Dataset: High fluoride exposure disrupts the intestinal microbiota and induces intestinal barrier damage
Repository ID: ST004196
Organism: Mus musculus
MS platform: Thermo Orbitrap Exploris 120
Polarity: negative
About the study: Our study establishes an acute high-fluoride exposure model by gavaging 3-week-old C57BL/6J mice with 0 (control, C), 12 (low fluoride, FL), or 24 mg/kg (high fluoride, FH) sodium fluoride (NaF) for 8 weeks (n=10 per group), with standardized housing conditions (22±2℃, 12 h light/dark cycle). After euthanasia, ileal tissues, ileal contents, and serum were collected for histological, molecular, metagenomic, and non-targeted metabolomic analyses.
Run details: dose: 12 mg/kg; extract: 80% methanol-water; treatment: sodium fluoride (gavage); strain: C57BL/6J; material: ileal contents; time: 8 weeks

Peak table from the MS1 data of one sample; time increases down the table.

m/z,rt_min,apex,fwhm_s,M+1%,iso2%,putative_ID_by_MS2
526.217,4.70,3.9e6,4,27,-,
498.288,4.71,2.4e8,5,29,4,
554.315,4.71,9.7e6,13,29,-,
501.261,4.71,3.9e6,3,41,-,
911.499,4.71,5.8e6,3,50,16,
957.504,4.72,8.5e6,2,52,19,
403.248,4.72,4.5e6,3,24,-,
795.452,4.73,1.2e7,2,44,15,C42H67O14-
598.213,4.73,4.1e6,4,43,13,
449.253,4.73,3.7e6,3,37,-,C25H37O7-
296.616,4.73,3.2e7,10,31,-,
531.298,4.74,4.0e7,6,31,6,
288.619,4.74,7.2e6,11,28,-,
134.894,4.74,6.1e6,11,-,-,
471.310,4.74,4.0e6,3,31,8,
554.347,4.74,3.8e6,3,36,-,
329.232,4.75,4.0e6,3,20,-,
451.269,4.76,1.8e8,3,27,-,C25H39O7-
811.534,4.76,2.2e7,3,51,-,C48H75O10-
216.853,4.76,6.2e6,11,-,-,
499.752,4.76,5.6e6,3,48,-,
543.298,4.76,4.1e6,3,37,-,
813.549,4.76,2.3e7,3,48,-,
505.189,4.76,4.3e6,3,33,-,
313.238,4.77,3.9e7,2,19,2,C18H33O4-
815.564,4.77,1.2e7,2,43,14,
221.081,4.77,8.3e6,3,12,-,
591.343,4.77,4.3e6,2,35,-,C35H47N2O6-
765.441,4.78,5.3e6,3,47,12,
509.311,4.79,6.8e6,3,36,6,C28H45O8-
100.933,4.79,1.3e7,2,-,-,
463.305,4.79,8.7e6,2,29,-,C27H43O6-
556.330,4.80,1.1e7,8,35,7,
554.348,4.80,1.5e7,2,36,7,Phe-gMCA; C33H49NO6 [M-H]-
985.499,4.81,5.7e6,2,59,26,
525.252,4.81,6.6e6,6,31,-,
518.348,4.82,1.3e7,2,36,-,C30H48NO6-
405.263,4.84,7.2e7,3,27,2,
465.303,4.84,5.2e6,11,36,-,
100.933,4.84,1.5e7,3,-,-,
501.321,4.85,1.7e7,3,33,7,
797.555,4.85,1.4e7,3,53,-,
958.603,4.85,3.7e6,3,61,-,
437.290,4.85,4.5e7,2,26,5,C25H41O6-
552.332,4.85,2.4e7,2,35,-,C33H46NO6-
783.576,4.85,6.4e6,2,49,14,
652.257,4.86,3.6e6,2,51,-,
100.933,4.87,1.6e7,2,-,-,
441.240,4.87,1.4e7,2,28,30,
524.298,4.87,1.0e7,12,29,-,LPS 18:0; C24H48NO9P [M-H]-
451.268,4.88,3.7e8,2,28,-,C25H39O7-
811.534,4.88,5.5e7,1,52,-,
523.199,4.88,2.6e7,2,35,-,
505.189,4.88,1.1e7,2,35,-,
468.259,4.88,4.9e6,2,24,-,
813.549,4.89,8.9e7,1,54,-,
100.933,4.89,2.5e7,3,-,-,
456.293,4.89,3.6e6,5,-,-,
816.489,4.90,7.0e6,4,-,-,
525.215,4.91,2.8e7,5,37,10,
815.564,4.91,1.7e9,4,53,16,
90.619,4.91,7.0e7,3,-,-,
116.928,4.91,4.0e7,18,-,-,
443.256,4.91,3.0e7,5,29,29,
90.842,4.91,1.1e7,4,-,-,
508.207,4.91,1.1e7,5,27,-,
470.275,4.91,1.1e7,3,31,-,C24H40NO8-
816.670,4.91,5.6e6,4,28,-,
117.928,4.91,4.7e6,22,-,-,
851.542,4.92,1.2e7,4,57,48,C48H80ClO10-
90.731,4.92,3.6e7,3,-,-,
507.204,4.93,2.9e7,5,-,-,
132.923,4.93,5.8e6,3,-,-,
115.920,4.93,4.6e6,8,-,-,
873.609,4.94,4.1e6,3,57,20,
101.933,4.94,3.8e6,8,-,-,
453.284,4.94,5.0e8,5,28,6,
407.279,4.94,2.3e8,5,27,4,
100.933,4.94,2.8e7,14,-,-,
144.923,4.94,1.9e7,10,-,-,
704.902,4.95,4.5e6,5,77,-,
500.759,4.95,4.8e6,3,51,-,
837.548,4.95,3.8e6,2,51,-,C48H78NaO10-
799.571,4.96,9.9e7,2,52,14,
593.358,4.96,8.5e6,2,36,7,C35H49N2O6-
88.842,4.96,4.1e6,1,-,-,
797.556,4.97,4.0e6,3,58,-,
437.289,4.98,2.6e8,3,28,5,
783.576,4.98,8.1e7,2,53,15,
391.284,4.98,2.2e7,3,27,4,
491.209,4.98,1.7e7,2,38,8,
116.928,4.98,3.9e7,3,-,-,
216.853,4.98,7.8e6,4,-,-,
509.221,4.98,4.6e6,3,36,9,
492.762,4.98,4.5e6,3,64,-,
524.298,4.99,1.1e7,23,27,-,LPS 18:0; C24H48NO9P [M-H]-
527.267,5.00,8.2e6,7,33,-,
297.118,5.00,5.0e6,22,-,-,
448.306,5.01,5.1e6,2,28,-,
288.619,5.01,4.3e6,17,30,-,
296.616,5.02,1.5e7,24,-,-,
520.363,5.03,3.8e7,2,34,6,
620.288,5.03,6.8e6,3,44,14,
349.214,5.03,6.2e6,2,20,30,
928.650,5.03,4.1e6,2,59,20,
545.314,5.03,3.7e6,8,-,-,
499.305,5.06,9.9e6,3,32,-,
554.347,5.06,1.1e8,2,38,8,
962.634,5.06,1.5e7,2,65,20,
654.272,5.06,1.5e7,3,47,14,
529.283,5.06,4.3e6,11,-,-,
435.274,5.07,2.5e7,2,26,-,C25H39O6-
311.222,5.07,4.4e6,4,-,-,C18H31O4-
815.566,5.08,2.5e7,6,54,-,C48H79O10-
433.258,5.08,1.5e7,3,25,-,
507.204,5.09,5.3e6,5,39,-,
701.498,5.09,4.0e6,2,51,-,
721.524,5.09,3.8e7,2,49,12,
413.162,5.09,3.6e7,2,29,6,
435.333,5.09,7.4e6,2,27,-,C24H43N4O3-
795.539,5.09,3.9e6,3,67,-,
313.237,5.10,3.4e8,3,20,2,C18H33O4-
144.923,5.10,1.5e7,7,-,-,
627.483,5.10,1.4e7,2,41,10,C36H67O8-
349.214,5.10,1.1e7,3,20,31,
134.894,5.10,9.3e6,15,-,-,
705.529,5.13,5.2e6,2,53,11,
391.284,5.14,4.7e7,3,26,4,
799.571,5.14,1.7e7,2,53,18,
491.210,5.14,5.6e6,3,38,10,
437.290,5.14,9.7e7,3,27,5,C25H41O6-
783.576,5.14,1.2e7,2,55,15,C48H79O8-
645.493,5.14,3.9e6,2,47,10,
467.300,5.15,4.6e6,3,29,5,
144.923,5.16,1.4e7,5,-,-,
463.305,5.16,1.3e7,2,31,-,C27H43O6-
435.274,5.16,9.6e6,3,28,-,C25H39O6-
405.264,5.17,3.8e6,3,29,-,C24H37O5-
460.306,5.18,5.8e6,2,31,4,C27H42NO5-
321.206,5.21,6.3e6,2,20,-,C19H29O4-
596.322,5.23,1.2e7,3,38,9,
134.894,5.23,7.3e6,4,-,-,
313.238,5.25,1.7e7,4,19,2,C18H33O4-
482.294,5.25,4.1e6,10,-,-,
437.349,5.27,3.6e6,2,26,4,
531.332,5.27,8.8e6,2,34,7,C31H47O7-
485.326,5.27,8.0e6,3,32,-,
144.923,5.28,1.3e7,5,-,-,
144.923,5.32,1.3e7,2,-,-,
389.269,5.33,1.4e7,5,26,3,C24H37O4-
435.274,5.33,1.5e7,5,29,-,C25H39O6-
134.894,5.34,6.7e6,6,-,-,
311.222,5.34,1.7e7,3,20,2,C18H31O4-
723.379,5.35,2.7e7,2,37,10,
795.310,5.35,4.0e6,3,45,15,
398.265,5.38,6.0e6,2,24,4,C20H36N3O5-
134.894,5.40,6.0e6,1,-,-,
144.923,5.41,1.7e7,1,-,-,
466.307,5.42,3.8e6,54,-,-,
515.304,5.42,9.1e6,11,-,-,
87.064,5.42,4.7e6,1,-,-,
144.923,5.43,2.2e7,2,-,-,
805.558,5.43,5.2e6,3,55,20,C48H78NaO8-
783.575,5.44,2.3e8,2,52,15,
437.290,5.44,2.0e8,3,28,5,C25H41O6-
491.209,5.44,3.1e7,3,37,8,
723.379,5.44,1.8e7,3,38,11,
391.284,5.44,1.8e7,3,27,3,
87.065,5.44,9.7e6,2,-,-,
87.176,5.44,5.1e6,1,-,-,
509.220,5.44,4.1e6,3,-,-,
427.261,5.44,4.1e6,3,29,34,C24H40ClO4-
311.222,5.47,4.1e6,2,22,-,C18H31O4-
564.330,5.49,1.1e7,2,29,6,LPC 18:2; C26H50NO7P [M+HCOO]-
87.065,5.50,8.6e6,1,-,-,
117.928,5.51,5.1e6,9,-,-,
437.289,5.51,2.4e8,3,28,5,C25H41O6-
783.575,5.51,2.3e8,2,54,15,
391.284,5.51,1.7e8,3,26,4,
491.209,5.51,4.1e7,2,35,9,
87.176,5.51,5.2e6,2,-,-,
805.558,5.51,4.2e6,3,53,16,C48H78NaO8-
144.923,5.52,2.7e7,4,-,-,
427.261,5.52,2.2e7,4,26,30,C24H40ClO4-
819.553,5.52,5.7e6,3,54,42,C48H80ClO8-
100.933,5.52,4.2e7,15,-,-,
781.560,5.52,1.6e7,3,62,-,
435.274,5.52,1.0e7,4,27,-,C25H39O6-
509.220,5.52,8.4e6,3,38,-,
101.933,5.52,5.1e6,6,-,-,
389.269,5.52,8.3e6,3,27,-,
134.894,5.55,9.0e6,10,-,-,
199.805,5.55,5.0e6,8,-,-,
295.227,5.56,4.7e6,3,18,-,C18H31O3-
349.237,5.56,5.8e6,2,24,3,C21H33O4-
538.353,5.58,1.1e7,2,35,7,
540.330,5.58,9.5e6,3,26,5,
311.222,5.60,2.0e7,2,20,2,
134.894,5.60,7.5e6,3,-,-,
197.808,5.61,9.8e6,8,-,-,
271.227,5.61,8.8e6,3,19,-,
195.811,5.61,7.8e6,8,3,-,
269.154,5.61,4.9e6,2,19,-,C18H21O2-
699.380,5.62,1.2e7,3,36,9,
452.277,5.65,6.3e6,2,-,-,
453.284,5.65,3.7e6,23,24,-,
540.329,5.68,8.1e7,3,28,6,
612.260,5.68,6.6e6,3,40,11,
295.227,5.69,3.0e7,2,20,2,C18H31O3-
790.559,5.69,3.8e6,2,50,14,
488.247,5.69,6.0e6,2,30,3,C27H38NO5S-
101.933,5.70,3.8e6,3,-,-,
144.923,5.71,2.2e7,9,-,-,
101.934,5.77,3.9e6,2,-,-,
134.894,5.77,1.4e7,6,-,-,
444.311,5.78,1.1e7,2,28,4,C27H42NO4-
134.894,5.79,2.1e7,3,-,-,
145.923,5.79,5.4e6,5,-,-,
416.142,5.79,5.1e6,3,27,-,
216.853,5.79,4.0e6,43,-,-,
297.243,5.79,2.5e8,3,20,2,
397.168,5.79,1.1e8,2,29,5,
116.928,5.79,5.1e7,14,-,-,
144.923,5.79,4.6e7,5,-,-,
117.928,5.79,5.7e6,5,-,-,
458.084,5.79,4.1e6,3,22,94,
380.165,5.79,3.9e6,2,29,6,
98.939,5.79,3.6e6,3,-,-,
333.219,5.80,1.0e7,2,21,32,
595.493,5.80,8.8e6,2,42,9,C36H67O6-
497.093,5.80,6.2e6,2,43,13,
395.173,5.80,5.4e6,2,20,-,
365.230,5.80,3.7e6,3,22,4,C19H34NaO5-
136.891,5.80,6.1e6,4,-,-,
393.275,5.80,5.3e6,2,23,3,C22H37N2O4-
115.920,5.80,4.3e6,4,-,-,
529.301,5.81,4.4e6,2,31,8,C27H45O10-
337.238,5.88,9.5e6,2,23,3,C20H33O4-
144.923,5.91,2.7e7,4,-,-,
134.894,5.91,7.2e6,4,-,-,
377.269,5.93,5.7e6,2,25,3,
134.894,5.96,1.1e7,3,-,-,
195.811,5.98,1.5e7,27,-,-,
134.894,5.98,1.9e7,1,-,-,
199.805,5.98,8.4e6,28,-,-,
136.891,5.98,6.0e6,2,-,-,
144.923,6.00,3.8e7,5,-,-,
283.170,6.00,7.1e6,2,21,2,C19H23O2-
115.920,6.01,3.9e6,3,5,-,
457.225,6.01,3.7e6,4,35,7,
144.923,6.02,4.3e7,2,-,-,
134.894,6.02,2.7e7,2,-,-,
136.891,6.02,8.4e6,2,-,-,
134.894,6.03,2.6e7,2,-,-,
136.891,6.03,8.3e6,9,-,-,
311.201,6.04,2.3e7,2,23,3,C21H27O2-
144.923,6.06,4.0e7,1,-,-,
197.808,6.07,1.8e7,28,-,-,
347.170,6.07,3.7e6,3,20,5,
442.295,6.07,1.3e7,2,29,5,C27H40NO4-
115.920,6.11,3.7e6,3,-,-,
144.923,6.12,4.0e7,4,-,-,
299.258,6.12,7.6e6,2,20,2,
476.277,6.12,1.1e7,29,26,5,C23H43NO7P-
583.457,6.15,5.7e6,2,37,9,C34H63O7-
144.923,6.16,4.4e7,2,-,-,
134.894,6.16,2.1e7,2,-,-,
144.923,6.19,4.8e7,2,-,-,
134.894,6.19,2.8e7,2,-,-,
358.251,6.19,1.5e7,2,20,32,
136.891,6.19,9.1e6,2,-,-,
368.280,6.19,7.7e6,2,23,3,
115.920,6.20,4.2e6,5,-,-,
480.308,6.20,1.1e7,4,27,5,
134.894,6.25,2.7e7,6,-,-,
115.920,6.25,4.6e6,2,-,-,
568.361,6.28,8.8e6,6,34,7,LPC 18:0; C26H54NO7P [M+HCOO]-
144.923,6.29,5.3e7,8,-,-,
145.923,6.29,6.0e6,9,-,-,
115.920,6.29,5.0e6,4,-,-,
98.939,6.29,4.5e6,19,-,-,
136.891,6.34,8.2e6,2,-,-,
401.141,6.37,5.0e6,2,32,5,
134.894,6.38,2.7e7,5,-,-,
144.923,6.40,5.6e7,4,-,-,
136.891,6.40,8.3e6,4,-,-,
325.217,6.42,6.8e6,2,23,3,C22H29O2-
145.923,6.42,6.8e6,5,-,-,
100.933,6.43,1.2e8,21,0,1,
115.920,6.43,9.1e6,7,-,-,
144.923,6.44,7.6e7,5,-,-,
134.894,6.44,2.7e7,6,-,-,
377.141,6.44,1.3e7,2,25,4,
145.923,6.44,8.4e6,5,-,-,
98.939,6.44,6.2e6,19,-,-,
117.928,6.44,5.1e6,10,-,-,
621.436,6.44,4.5e6,6,42,-,C36H61O8-
363.202,6.47,3.9e6,2,21,7,
271.227,6.50,3.0e7,3,18,2,C16H31O3-
371.152,6.50,3.6e6,3,29,6,
144.923,6.51,5.6e7,1,-,-,
144.923,6.52,5.6e7,2,-,-,
136.891,6.53,7.7e6,1,-,-,
144.923,6.56,6.7e7,1,-,-,
134.894,6.56,2.9e7,2,-,-,
136.891,6.56,9.8e6,3,-,-,
427.157,6.56,1.1e7,2,34,7,
423.326,6.65,6.5e6,4,31,7,C29H43O2-
134.894,6.66,1.9e7,4,-,-,
426.300,6.67,2.8e7,2,31,5,C27H40NO3-
327.290,6.67,5.1e6,6,23,4,C20H39O3-
526.226,6.68,7.2e6,3,40,10,
144.923,6.68,7.1e7,5,-,-,
134.894,6.68,2.3e7,1,-,-,
760.557,6.69,4.0e6,8,-,-,C41H78NO11-
144.923,6.70,8.0e7,3,-,-,
134.894,6.70,2.6e7,1,-,-,
136.891,6.70,8.0e6,8,-,-,
403.157,6.70,1.0e7,2,27,5,
145.923,6.70,8.9e6,12,-,-,
145.923,6.72,6.8e6,4,-,-,
491.340,6.76,5.8e7,6,40,13,
537.346,6.76,1.6e7,6,43,15,
144.923,6.77,5.5e7,1,-,-,
134.894,6.79,2.8e7,2,-,-,
527.317,6.80,1.2e7,5,38,46,
98.939,6.80,8.9e6,2,-,-,
571.257,6.81,4.8e6,2,37,12,
146.922,6.81,4.3e6,8,-,-,
471.332,6.81,2.1e7,2,26,6,C26H47O7-
117.928,6.81,1.5e7,2,7,-,
114.934,6.81,6.4e6,5,-,-,
102.932,6.81,5.6e6,8,-,-,
118.927,6.81,3.6e6,5,-,-,
379.157,6.82,2.0e8,3,29,4,
116.928,6.82,1.3e8,5,-,-,
778.567,6.82,2.1e7,4,45,12,C41H80NO12-
265.147,6.82,1.7e7,4,14,5,C12H26O4S [M-H]-
98.939,6.82,1.0e7,7,-,-,
377.163,6.82,1.0e7,3,21,-,
399.347,6.82,6.8e6,3,25,4,C24H47O4-
353.305,6.82,4.5e6,2,22,-,C22H41O3-
327.290,6.82,3.7e6,3,20,-,C20H39O3-
369.336,6.82,3.9e7,3,26,4,
465.303,6.82,2.5e7,3,32,3,
476.277,6.82,1.1e7,3,26,4,C23H43NO7P-
142.929,6.82,6.9e6,8,-,-,
231.931,6.82,5.3e6,3,-,-,
216.853,6.82,5.0e6,2,-,-,
555.272,6.82,3.9e6,4,30,-,LPG 22:6; C28H45O9P [M-H]-
602.446,6.82,3.8e6,3,39,-,C33H64NO6S-
582.509,6.83,4.0e6,5,40,15,C35H68NO5-
100.933,6.84,2.0e8,9,0,1,
144.923,6.84,1.4e8,5,-,-,
383.188,6.84,7.1e7,5,27,-,
115.920,6.84,4.0e7,9,12,-,
101.934,6.84,2.3e7,8,5,-,
134.894,6.84,2.2e7,3,-,-,
132.923,6.84,1.1e7,9,-,-,
145.923,6.85,1.5e7,8,-,-,
429.194,6.87,3.0e7,3,30,6,
128.010,6.87,5.7e6,6,5,-,C3H2N3O3-
469.262,6.87,4.5e6,6,34,-,
134.894,6.89,3.4e7,3,-,-,
135.894,6.89,3.8e6,13,7,31,
136.891,6.89,1.0e7,13,-,-,
333.228,6.92,3.6e7,3,21,6,
369.204,6.92,3.0e7,3,21,38,
379.233,6.92,2.9e8,3,27,6,
144.923,6.99,5.7e7,1,-,-,
134.894,6.99,2.2e7,3,-,-,
355.321,7.00,3.6e7,9,24,3,
567.462,7.02,8.3e6,3,39,8,C34H63O6-
136.891,7.02,7.6e6,2,-,-,
455.246,7.02,5.0e6,8,33,8,
134.894,7.03,2.4e7,3,-,-,
134.894,7.08,2.2e7,3,-,-,
134.894,7.11,2.1e7,1,-,-,
136.891,7.11,7.1e6,5,-,-,
381.336,7.15,2.9e7,9,27,-,
481.262,7.16,4.4e6,8,39,-,
134.894,7.17,2.1e7,2,-,-,
428.316,7.18,5.7e6,3,31,6,
384.355,7.19,4.4e6,14,-,-,
383.352,7.21,1.6e7,14,-,-,
112.985,7.27,3.9e6,18,-,-,
144.923,7.28,6.3e7,5,-,-,
134.894,7.29,2.0e7,4,-,-,
136.891,7.29,6.9e6,7,-,-,
145.923,7.31,1.1e7,3,-,-,
144.923,7.31,9.8e7,3,1,-,
116.928,7.31,7.0e7,5,-,-,
355.157,7.31,6.5e7,3,26,3,
231.931,7.31,4.2e6,6,-,-,
117.928,7.32,7.4e6,5,7,-,
98.939,7.32,7.1e6,6,-,-,
583.255,7.32,4.8e6,5,44,-,
102.932,7.32,3.7e6,5,-,-,
340.858,7.39,2.3e7,3,5,77,
192.928,7.39,1.1e7,3,4,38,
